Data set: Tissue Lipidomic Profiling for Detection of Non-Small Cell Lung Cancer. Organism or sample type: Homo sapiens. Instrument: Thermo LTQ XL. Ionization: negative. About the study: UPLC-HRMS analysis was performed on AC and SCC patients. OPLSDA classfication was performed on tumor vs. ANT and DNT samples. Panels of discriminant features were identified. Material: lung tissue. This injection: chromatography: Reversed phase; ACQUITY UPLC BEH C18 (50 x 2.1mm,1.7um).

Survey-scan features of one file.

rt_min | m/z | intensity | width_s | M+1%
10.18 | 234.0417 | 6.4e4 | 16 | -
10.20 | 564.5358 | 2.0e5 | 16 | 48
10.20 | 676.5251 | 1.9e5 | 44 | -
10.20 | 761.5353 | 1.8e5 | 35 | -
10.20 | 764.4491 | 9.6e4 | 23 | -
10.20 | 179.0351 | 7.6e4 | 78 | -
10.20 | 1125.7372 | 5.9e4 | 9 | -
10.22 | 828.5766 | 2.7e5 | 38 | -
10.22 | 219.0414 | 1.2e5 | 8 | -
10.22 | 875.5844 | 8.2e4 | 18 | -
10.22 | 211.0255 | 6.7e4 | 18 | -
10.24 | 762.9448 | 4.0e5 | 21 | -
10.24 | 756.5553 | 1.2e5 | 25 | -
10.24 | 797.5357 | 9.8e4 | 24 | -
10.24 | 205.0348 | 8.2e4 | 77 | -
10.24 | 189.0073 | 7.6e4 | 62 | -
10.24 | 1177.7666 | 6.7e4 | 17 | -
10.24 | 820.5893 | 6.1e4 | 14 | -
10.24 | 198.0664 | 6.0e4 | 28 | -
10.24 | 162.0662 | 5.6e4 | 14 | -
10.26 | 1156.7511 | 1.0e5 | 23 | 100
10.28 | 874.5798 | 1.5e5 | 14 | -
10.28 | 796.5636 | 9.6e4 | 10 | 51
10.30 | 763.9476 | 1.4e5 | 15 | -
10.30 | 659.5419 | 1.3e5 | 24 | 60
10.30 | 1176.7639 | 1.1e5 | 20 | -
10.30 | 198.0301 | 8.5e4 | 114 | -
10.30 | 677.5320 | 7.4e4 | 14 | -
10.30 | 213.0411 | 6.2e4 | 12 | -
10.30 | 233.0464 | 5.9e4 | 15 | -
10.32 | 763.4462 | 3.8e5 | 18 | -
10.32 | 763.5337 | 9.6e4 | 52 | -
10.32 | 1143.7427 | 8.5e4 | 6 | 140
10.32 | 649.5538 | 7.8e4 | 30 | -
10.32 | 1068.6618 | 7.7e4 | 68 | -
10.32 | 1169.7604 | 6.2e4 | 16 | 154
10.32 | 301.0848 | 5.9e4 | 21 | -
10.34 | 743.6061 | 1.5e5 | 23 | -
10.34 | 892.6084 | 9.9e4 | 46 | -
10.34 | 123.0187 | 5.8e4 | 16 | -
